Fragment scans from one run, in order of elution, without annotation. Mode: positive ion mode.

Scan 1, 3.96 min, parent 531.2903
277.1028 100
515.2610 73
201.1272 64
241.1628 60
263.1350 57
487.3209 53
529.2465 49
469.2914 47
513.2599 46
529.2914 46
265.1367 42
435.2563 42
529.3229 42
229.1250 40
521.2821 40
467.2921 40
213.1389 37
198.1086 36
229.1614 33
405.2888 33
171.1163 32
219.1435 31

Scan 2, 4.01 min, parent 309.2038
309.2016 100
198.1343 15
252.0410 14
291.1875 13
211.1217 13
211.0590 12
209.0855 12
264.1323 11
223.0600 10
249.1834 10
235.0618 10
300.1005 10
193.0973 9
276.9928 9
272.0520 9
281.1804 9
200.0305 7
291.9692 5
203.0671 5

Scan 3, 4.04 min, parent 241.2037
175.0700 100
201.1890 97
196.0628 95
204.1330 78
179.1120 77
209.1978 76
187.0766 62
179.1516 61
212.0852 59
174.0480 55
207.1022 45
176.0774 41
223.0356 23

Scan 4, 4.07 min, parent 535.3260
187.1117 100
231.1382 77
175.1511 70
249.1567 68
203.1372 64
279.1229 64
481.3043 63
436.2954 58
435.2951 58
173.1303 55
185.1368 54
213.1635 49
217.1622 49
417.2744 46
275.1286 46
451.2827 46
215.1395 45
463.2860 43
199.1119 43
221.1522 42
233.1518 41
243.1404 41

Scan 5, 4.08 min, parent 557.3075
557.3120 100
365.0750 22
541.2771 21
184.0723 17
287.0590 16
513.3350 15
216.0965 15
495.3117 15
263.1409 15
518.7485 15
221.1167 13
172.0886 13
239.1100 13
282.1548 12
324.2043 12
364.2298 12
555.2515 12
525.2379 12
539.2922 12
470.2289 12
224.1429 11
513.3021 11

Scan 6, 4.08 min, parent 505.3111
502.3452 100
411.2906 57
249.1515 52
267.1750 44
503.3629 37
311.2059 35
187.1126 33
423.3014 32
485.2883 30
219.1378 29
335.1452 29
421.2420 28
457.2904 27
173.1322 25
487.2611 25
173.0930 24
361.2456 24
203.1118 23
470.2701 23
349.2187 23
409.2368 22
433.2924 22

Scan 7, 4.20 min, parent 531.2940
515.3051 100
531.2982 98
529.3134 97
467.2705 96
469.2957 78
227.1379 76
247.1306 71
219.1075 66
451.2765 66
497.2844 62
333.1898 61
261.1532 58
406.2833 55
215.1431 54
287.0549 54
381.2148 52
245.1177 49
516.3124 49
431.2575 47
529.3501 44
233.1177 44
245.1502 44

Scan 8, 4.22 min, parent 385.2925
385.2946 100
191.1111 9
255.1320 7
295.0802 7
203.1336 7
198.9678 6
339.1873 6
305.2122 6
249.0127 6
233.0884 6
245.0754 6
195.1054 6
333.2817 5
253.1202 5
372.9593 5
189.0907 5
207.0739 5
285.0688 5
297.1805 5
229.0982 5
241.1125 4
286.1237 4

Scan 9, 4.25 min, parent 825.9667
825.9728 100
822.0041 8
323.1067 8
455.2431 8
526.6713 8
348.2594 8
808.4163 8
598.6132 7
736.3593 7
345.2242 7
442.3188 7
543.3432 7
511.2448 7
528.7137 7
531.2381 7
578.0255 7
474.1362 6
540.2526 6
470.2386 6
778.3302 6
335.1501 6
743.2515 6

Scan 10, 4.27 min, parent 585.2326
327.1216 100
341.1416 47
400.2296 40
359.1496 37
371.1521 29
296.1133 24
299.1269 24
253.1166 23
315.1436 23
359.0875 23
525.2271 22
310.1220 21
415.2459 21
175.0703 20
508.2046 20
342.1419 20
405.3175 20
226.1027 20
255.0993 20
372.1630 20
206.0490 19
291.0342 19

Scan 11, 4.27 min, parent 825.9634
825.9599 100
822.0162 8
477.6780 8
561.9221 7
558.7977 7
190.0996 7
247.1761 7
461.2613 7
405.1593 7
693.9589 7
756.2731 7
412.3255 6
467.2982 6
321.1683 6
474.2375 6
393.2242 6
639.7228 6
567.0696 6
413.2267 6
696.1802 6
326.2957 5
689.2899 5

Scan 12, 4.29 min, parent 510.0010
480.4761 100
231.1694 99
477.2613 97
424.4878 84
197.1395 84
397.3102 79
188.1482 77
449.1486 74
275.2163 69
329.1797 69
495.2944 68
257.1939 65
295.0130 62
297.2465 61
213.0189 60
259.1134 60
272.1782 60
414.2235 60
373.2179 59
443.2735 59
177.0840 59
233.1489 59

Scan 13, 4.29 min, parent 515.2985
485.3475 100
486.3468 72
435.2529 69
283.1330 57
453.3281 56
454.2667 56
484.3384 56
249.1435 54
513.3323 52
452.3172 47
231.1358 45
211.1462 42
383.2559 41
222.1193 41
187.1111 39
247.1676 39
367.2299 39
289.1056 35
467.3409 35
497.2551 34
173.0977 34
255.1468 34

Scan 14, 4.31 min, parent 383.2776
383.2736 100
195.1080 24
229.0982 24
366.2414 21
175.1149 21
181.0461 20
178.0092 18
258.0690 18
318.1913 18
237.0298 18
266.1352 17
182.0998 17
216.1265 16
364.1726 16
381.7726 16
194.1609 15
255.1304 15
271.1814 14
331.1858 14
203.0341 14
381.2271 14
349.1906 13

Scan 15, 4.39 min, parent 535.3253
287.0547 100
288.0581 13
217.1584 13
233.1177 11
217.1247 11
435.2901 11
481.2914 10
243.1403 9
279.1232 9
191.1425 8
457.2903 8
280.1243 8
463.2766 8
471.2730 8
535.3207 8
187.1506 8
532.2874 7
311.1635 7
405.2710 7
261.1520 7
215.1176 7
187.1097 7

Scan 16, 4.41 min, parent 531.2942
531.2896 100
287.0553 91
529.3176 58
189.1384 41
449.2549 37
199.1149 36
463.2928 35
249.1648 34
415.2529 34
281.1525 34
215.1160 33
263.1286 32
171.1162 30
379.2310 30
485.2920 29
313.1728 28
187.1524 28
469.2915 27
377.2123 27
431.2578 26
211.1500 25
515.3061 25

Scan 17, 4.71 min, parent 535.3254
203.1048 100
457.2906 45
217.1207 44
201.1594 41
204.1113 39
435.2881 38
187.1497 38
405.2742 37
203.1779 34
247.1363 33
519.3392 29
183.1185 28
189.1270 28
219.1326 28
233.1148 27
385.2366 27
520.3252 27
187.1129 26
533.3044 26
471.2956 25
472.3087 23
407.2987 22

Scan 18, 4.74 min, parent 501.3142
483.3111 100
467.3145 88
185.1329 66
437.2709 50
455.2845 43
233.1239 37
203.1370 36
205.1575 35
173.1357 34
467.2819 33
231.1381 32
201.1224 32
499.3373 31
305.1884 31
215.1088 31
447.2856 31
217.1185 30
465.3021 29
207.1177 29
408.3076 27
419.2948 27
421.3057 26

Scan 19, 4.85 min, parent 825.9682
825.9693 100
324.1816 13
619.1993 11
602.2220 10
279.0954 9
263.2377 8
511.2392 8
527.3475 8
571.1909 8
230.1247 8
417.1505 8
363.1500 7
219.0670 7
481.2963 7
324.9933 7
526.2354 7
359.2145 7
513.4601 7
772.4865 7
822.0129 7
379.2097 7
302.0711 6

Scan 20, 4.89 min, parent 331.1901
203.1055 100
232.1451 41
243.1476 27
258.1527 27
189.1224 24
229.1200 23
295.0904 22
255.2083 20
247.1429 19
215.1383 19
211.1388 19
223.1456 19
176.1160 18
250.1366 17
252.1210 16
216.1395 16
204.1039 16
237.1201 16
176.0604 15
279.2136 15
188.1004 15
234.1245 15

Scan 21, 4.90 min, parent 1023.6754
469.3324 100
451.3175 86
483.3116 85
503.3384 57
470.3379 49
501.3255 40
405.3120 38
502.3204 34
523.2950 31
437.3055 31
504.3433 30
433.3086 29
519.3335 28
185.1296 28
233.1515 27
457.3358 27
453.3014 26
455.3116 26
465.3010 26
452.3220 25
199.1457 24
203.1442 23

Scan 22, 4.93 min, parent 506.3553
213.1665 100
187.1461 91
199.1483 68
423.3260 66
504.3040 64
197.1405 58
201.1618 49
421.3102 49
237.1401 48
506.3532 46
175.1088 46
241.1959 40
422.3090 40
205.1581 38
217.1574 36
201.1262 34
387.2719 33
199.1071 33
233.1182 32
304.2163 32
251.1687 31
388.3096 31

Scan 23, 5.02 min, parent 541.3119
541.3191 100
539.2963 52
497.3330 48
483.2581 35
479.3156 32
485.2461 30
231.1386 23
442.4845 21
525.2910 21
323.2477 20
226.1125 19
459.3168 19
481.2975 19
509.2423 18
180.1083 18
379.1834 18
243.1371 18
381.1444 18
372.1237 17
317.2231 17
496.6899 17
285.2289 17

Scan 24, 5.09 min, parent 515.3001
515.2960 100
189.1248 34
469.2874 34
261.1467 33
499.2979 27
249.1523 27
247.1026 22
451.2787 21
177.1267 19
469.3406 19
207.1346 19
433.2883 19
317.1731 18
513.2968 17
471.3107 17
239.1773 16
481.2571 16
209.0473 16
442.3185 16
255.0922 16
341.2828 16
470.3011 16

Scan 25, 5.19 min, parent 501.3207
199.1485 100
457.3301 87
201.1633 78
501.3146 66
203.1407 62
405.3172 59
187.1472 43
217.1575 39
259.1659 36
185.1289 36
191.1459 35
451.3324 33
219.1433 32
245.1509 30
439.3163 28
177.1641 28
213.1636 27
231.1763 26
229.1571 25
391.2942 25
419.2885 25
469.3312 25

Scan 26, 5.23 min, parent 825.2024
644.4329 100
823.0072 94
822.0224 94
470.1761 86
371.2079 86
436.2802 84
722.1348 82
191.1405 81
341.1690 80
367.2473 80
409.2072 79
793.4478 79
488.3269 78
213.1653 76
303.0916 74
287.0863 74
581.1706 74
277.1111 70
631.3663 69
179.1069 67
412.1114 66
583.2756 66

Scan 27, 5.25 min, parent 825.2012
367.2452 100
805.6946 73
409.2476 70
823.3885 66
674.3275 61
264.2400 59
379.2214 54
430.1157 54
325.1687 51
568.2805 50
823.0234 50
202.0925 49
425.1777 49
495.2874 47
432.1695 44
419.1003 43
461.3046 43
659.3374 43
352.1803 42
469.2682 42
226.0867 42
347.2538 41

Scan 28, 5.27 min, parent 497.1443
219.1387 100
453.2987 96
189.1617 82
495.2367 81
494.3083 81
223.1466 80
219.1052 66
238.9611 64
395.2399 64
313.2139 63
421.2034 61
299.1573 60
345.1222 60
247.1328 60
321.0581 60
288.1961 59
427.2213 58
481.2658 58
217.1281 56
481.2987 55
216.0606 55
195.1173 54

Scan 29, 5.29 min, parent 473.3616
473.3651 100
187.1467 53
189.1628 44
283.2058 25
235.1709 25
201.1631 25
191.1735 20
223.1680 19
233.1536 19
239.1433 19
175.1475 19
203.1835 18
248.1664 18
455.3436 18
471.3083 17
385.2256 17
421.3031 16
253.1976 15
200.1546 15
425.3576 15
207.1749 15
365.2709 15

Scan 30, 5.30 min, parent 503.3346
503.3395 100
187.1473 45
189.1650 43
457.3291 42
439.3195 39
213.1652 37
437.3021 35
219.1366 31
203.1441 29
501.3168 28
215.1795 27
201.1267 26
205.1576 26
449.3006 25
435.2978 24
485.3304 24
421.3069 24
233.1565 24
431.2906 24
213.1260 23
293.2271 22
243.1743 22

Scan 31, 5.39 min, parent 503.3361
421.3075 100
203.1443 98
201.1625 86
187.1512 85
485.3265 75
199.1467 72
467.3139 67
503.3304 67
231.1346 65
483.3130 61
189.1685 58
457.3240 54
403.3034 51
438.3037 49
215.1419 49
307.2122 49
229.1622 47
439.3161 46
215.1782 45
249.1505 43
283.2027 42
501.3273 41

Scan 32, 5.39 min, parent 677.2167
677.2153 100
645.1917 9
559.2509 8
531.1534 5
191.1375 3
201.1685 3
327.2268 3
512.6097 3
604.5971 3
192.0984 3
254.2578 3
403.6515 3
433.0882 3
631.2871 3
602.3760 3
173.1281 3
245.2310 3
292.1733 3
331.1887 3
293.2161 3
335.0893 3
505.3158 3

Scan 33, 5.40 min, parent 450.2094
390.1876 100
330.1666 74
188.1440 72
270.1479 42
450.2056 41
448.3047 27
391.2013 22
234.1537 22
217.1981 20
269.1526 20
343.2494 18
321.0448 17
285.1936 17
292.2363 17
210.1368 16
207.1607 14
203.1761 14
188.0778 14
431.2729 13
211.1481 13
231.0615 13
239.1161 13

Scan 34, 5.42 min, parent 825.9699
825.9663 100
822.0149 19
339.2208 12
367.2358 8
488.2872 8
567.7211 7
387.1523 7
498.3032 7
499.2516 7
405.1046 7
340.0692 7
614.2895 7
655.1771 7
784.3561 6
377.1870 6
435.1375 6
671.8123 6
817.4000 6
251.0876 6
362.1406 6
390.0775 6
414.1164 6

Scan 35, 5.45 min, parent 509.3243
417.2789 100
507.2804 92
183.0548 87
369.1631 76
291.0541 72
200.0915 70
385.2039 70
340.9303 68
281.2373 65
409.3139 64
183.1053 63
185.1301 62
189.0970 62
239.0610 61
245.1338 60
227.1795 58
249.1466 57
292.0302 56
333.1530 56
403.2208 56
184.1266 55
271.1952 55

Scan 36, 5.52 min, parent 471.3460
471.3428 100
187.1494 38
175.1486 30
435.3251 27
453.3391 24
201.1624 19
313.2267 18
215.1411 16
283.1672 16
229.1616 14
437.3315 14
199.1450 13
203.1456 13
454.3386 12
271.2016 12
410.3127 12
277.1910 11
225.1599 11
207.1752 11
455.3094 10
233.1568 10
169.0993 10

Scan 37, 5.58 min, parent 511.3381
511.3354 100
467.3500 23
509.3077 20
409.3403 5
419.2968 5
271.0804 5
227.0736 4
175.1108 4
449.2858 4
248.9999 4
454.9376 4
351.2512 4
425.3418 4
412.3243 4
175.1432 3
285.1424 3
416.3259 3
231.1148 3
332.2243 3
495.2671 3
229.1947 3
207.0554 3

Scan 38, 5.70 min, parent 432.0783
361.0232 100
343.0121 70
325.0009 60
379.0360 54
203.1770 16
327.2351 16
186.0634 15
200.1156 15
384.2840 14
221.1517 14
313.0145 13
200.1519 13
343.2982 13
387.0693 13
253.0604 13
193.1214 12
331.1871 12
368.9671 12
429.2122 12
331.0021 12
253.0366 12
267.1396 12

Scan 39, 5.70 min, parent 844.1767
561.1340 100
355.0793 43
562.1339 30
841.3503 14
539.1491 13
501.1188 11
821.1376 10
287.0569 9
229.0462 9
356.0820 7
456.2331 6
474.2799 6
805.3234 6
634.3215 5
199.0671 5
563.1569 5
798.2609 5
278.1407 5
389.2339 5
295.0673 5
540.1602 5
742.2494 5

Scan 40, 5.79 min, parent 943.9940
205.1602 100
435.3222 61
437.1894 56
407.3316 50
201.1677 47
425.3356 44
944.0073 42
471.3517 41
426.3559 27
456.3419 27
922.0001 26
847.2084 24
509.3252 24
522.1948 23
461.3300 23
435.1533 23
183.1676 22
473.2930 22
531.3049 22
539.1653 22
215.1828 21
234.1011 21

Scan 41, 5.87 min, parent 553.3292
203.1811 100
409.3435 76
410.3463 57
205.1593 46
177.1660 29
509.3252 23
204.1820 21
215.1792 20
175.1469 20
219.1802 15
184.0726 12
510.3218 12
437.3495 12
511.3556 11
469.3309 9
550.3274 9
206.1614 9
227.1765 9
500.3361 8
185.1337 8
201.1701 8
233.1763 8

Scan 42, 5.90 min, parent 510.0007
507.3085 100
508.3119 46
335.2536 16
177.0940 14
432.4776 13
507.2296 13
295.1587 12
312.1668 12
389.2021 12
187.0793 12
468.7193 12
291.1847 11
433.4776 11
311.8075 11
468.2760 10
419.3029 10
424.4734 10
427.6995 10
340.2391 10
403.2144 10
403.2558 10
205.1650 10

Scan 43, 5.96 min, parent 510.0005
395.4793 100
507.3109 90
184.0695 78
203.1747 69
442.4886 69
243.1671 52
377.9890 46
203.1075 44
491.2668 44
425.4766 41
273.1458 41
418.1919 41
507.2174 41
498.4954 38
455.2493 37
207.1407 37
259.2075 37
451.4952 36
433.9472 35
249.1443 35
368.9655 35
236.1330 34

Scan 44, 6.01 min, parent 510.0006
507.3017 100
395.4796 84
508.3210 77
245.1570 36
459.3498 36
237.1180 31
415.3039 30
489.2104 28
386.9692 28
404.9868 26
259.1663 25
424.4739 24
283.9680 23
292.2696 23
186.1402 22
443.3094 22
299.1979 22
243.1988 22
327.1278 22
341.2862 22
289.2505 21
261.2299 21

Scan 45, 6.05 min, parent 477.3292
459.3162 100
477.3288 40
417.3181 20
213.1542 9
417.1403 8
211.1170 8
261.2218 8
183.1002 7
306.2843 7
399.2928 7
191.1857 7
245.1553 7
349.2857 7
423.2942 7
272.2023 7
460.3280 7
307.2842 7
249.1964 7
423.3215 7
385.3058 6
319.8192 6
349.2058 6

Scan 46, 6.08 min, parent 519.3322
337.2746 100
501.3179 71
184.0734 56
441.2995 56
189.1599 42
399.3202 42
175.1459 40
423.2941 35
502.3172 34
187.1479 30
261.2147 29
442.3028 27
215.1782 25
369.2472 25
473.2061 25
225.1301 23
241.1594 22
370.2465 21
459.3142 20
336.1833 20
371.2488 20
425.2297 20

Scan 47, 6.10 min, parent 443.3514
285.1863 100
287.2008 68
443.3465 58
425.3402 46
286.1886 31
191.1109 26
173.0960 24
249.1620 21
241.1965 21
215.1431 19
407.3338 18
243.1723 17
323.2371 17
285.2191 16
189.1222 15
271.1706 12
427.3484 12
175.1093 12
231.2125 12
214.1711 12
228.1522 12
305.2156 12

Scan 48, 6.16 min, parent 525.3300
427.3559 100
269.1918 84
409.3531 79
428.3594 58
297.2276 39
191.1792 37
377.2426 35
208.1346 34
507.3058 32
365.1716 31
391.3328 31
493.2875 27
523.3268 27
201.0352 25
225.1655 25
269.1468 25
237.1388 25
379.9293 25
493.3322 24
279.2163 24
367.1462 24
489.1928 23

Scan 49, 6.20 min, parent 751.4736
425.3371 100
437.3342 47
426.3369 27
419.3337 15
589.4294 13
427.3471 12
711.9482 12
291.2683 10
438.3407 10
184.0761 10
380.3122 10
407.3324 9
443.3437 8
279.2650 8
712.9557 7
571.4100 7
409.3132 7
749.4572 6
279.2261 6
174.1062 6
473.1947 6
444.3630 6

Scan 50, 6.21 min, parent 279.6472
240.0992 100
184.0742 65
181.0231 33
176.1127 13
171.1232 12
192.9559 11
228.9785 11
267.1417 11
252.2161 10
259.2048 10
245.1656 10
236.9821 9
241.1078 9
258.1149 8
218.0815 8
210.9717 7
258.0342 7
248.9031 6

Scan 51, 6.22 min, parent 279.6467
240.1020 100
184.0740 33
181.0265 19
219.0586 12
182.0263 10
227.1261 10
228.9851 9
241.1900 9
250.1072 9
241.0939 8
185.0746 8
252.1281 8
239.0976 8
257.1041 8
224.8765 7
254.9986 7
245.0317 7
248.1160 7
192.9576 7
224.1147 6
258.0396 6
210.0856 6

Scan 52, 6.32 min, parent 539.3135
483.2448 100
537.3041 30
509.3213 14
484.2457 13
539.3064 13
510.2850 8
349.8587 6
520.3459 6
503.3343 6
455.1126 6
337.2671 6
476.3454 5
500.8061 5
502.3262 5
507.3221 5
276.1755 5
480.4708 5
466.1917 5
370.2336 4
338.2722 4
521.0353 4
502.3947 4

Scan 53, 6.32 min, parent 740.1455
502.3323 100
280.1436 97
473.1892 63
638.3839 56
738.5141 53
289.1538 52
667.8550 51
597.8663 50
347.2331 47
542.3176 47
191.1574 45
357.2290 45
400.2336 45
585.2228 45
229.1413 44
480.1428 44
527.2603 43
517.3194 42
240.1038 41
369.2405 41
382.2915 41
502.2444 41

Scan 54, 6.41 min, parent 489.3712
395.2952 100
421.3145 98
217.1553 82
187.1472 81
279.2200 81
201.1645 80
262.2318 76
439.3241 73
259.2098 72
233.1973 67
243.2341 64
200.1592 63
263.1244 63
238.1647 63
324.2531 63
323.2212 62
298.2589 61
317.2134 61
334.2259 60
229.1600 58
469.3032 58
191.1803 57

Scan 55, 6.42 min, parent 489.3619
469.3331 100
385.2708 61
487.3096 55
200.1496 49
385.2917 49
183.1121 46
283.2417 39
211.1467 38
225.1612 36
363.2615 33
317.2075 32
453.2936 31
311.2785 29
410.3159 29
203.1140 28
329.2150 27
296.2267 27
185.1461 27
197.0760 26
468.3432 26
275.1617 26
233.1148 25

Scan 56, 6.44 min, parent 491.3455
491.3435 100
313.2732 14
443.3571 6
231.1437 5
213.1590 5
444.3564 4
443.3857 4
201.1628 4
409.3395 4
385.2722 4
489.3260 4
185.1328 3
299.1972 3
215.1969 3
445.3547 3
217.1208 3
245.1127 3
474.2931 3
301.2104 3
207.0640 3
192.1880 3
373.2726 3

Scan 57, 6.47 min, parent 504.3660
485.3282 100
439.3205 24
425.3125 23
457.3258 19
424.3252 18
486.3430 18
422.3143 16
171.1202 16
353.2209 15
502.3131 14
215.1740 14
235.1715 14
337.2138 14
241.1489 13
334.1541 13
501.3099 12
213.1052 12
263.1396 12
270.1895 12
411.2454 11
345.1854 11
271.1666 11

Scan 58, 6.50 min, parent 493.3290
493.3247 100
184.0708 42
439.3268 9
313.2726 8
473.3294 8
191.1784 8
299.2461 8
174.0589 7
197.1338 7
219.1642 7
277.2125 7
259.2064 7
461.2831 7
199.0318 6
233.1261 6
307.0308 6
410.3533 6
442.8115 6
267.1936 6
313.0878 6
301.1748 6
419.2676 6

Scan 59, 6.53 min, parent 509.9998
395.4820 100
184.0692 92
495.3419 87
508.3127 80
442.6679 71
325.2775 63
245.1179 61
507.3270 57
451.5065 55
295.1830 55
491.2953 54
254.2016 52
463.2718 52
423.9851 50
285.1479 50
313.2764 50
439.3620 50
321.1326 49
368.9651 49
185.1389 49
425.1742 48
337.2725 47

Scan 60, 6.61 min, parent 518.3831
184.0748 100
291.2683 38
189.1205 12
203.1779 12
354.3045 11
217.1555 10
200.1289 9
166.1203 8
273.2647 8
239.9541 8
261.1808 8
205.0892 8
264.1894 8
390.1811 8
217.1937 8
191.1018 7
439.3223 7
223.0613 7
442.1358 7
243.1414 6
190.1466 6
189.0750 6

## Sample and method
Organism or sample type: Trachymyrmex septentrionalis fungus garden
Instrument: maXis
Sample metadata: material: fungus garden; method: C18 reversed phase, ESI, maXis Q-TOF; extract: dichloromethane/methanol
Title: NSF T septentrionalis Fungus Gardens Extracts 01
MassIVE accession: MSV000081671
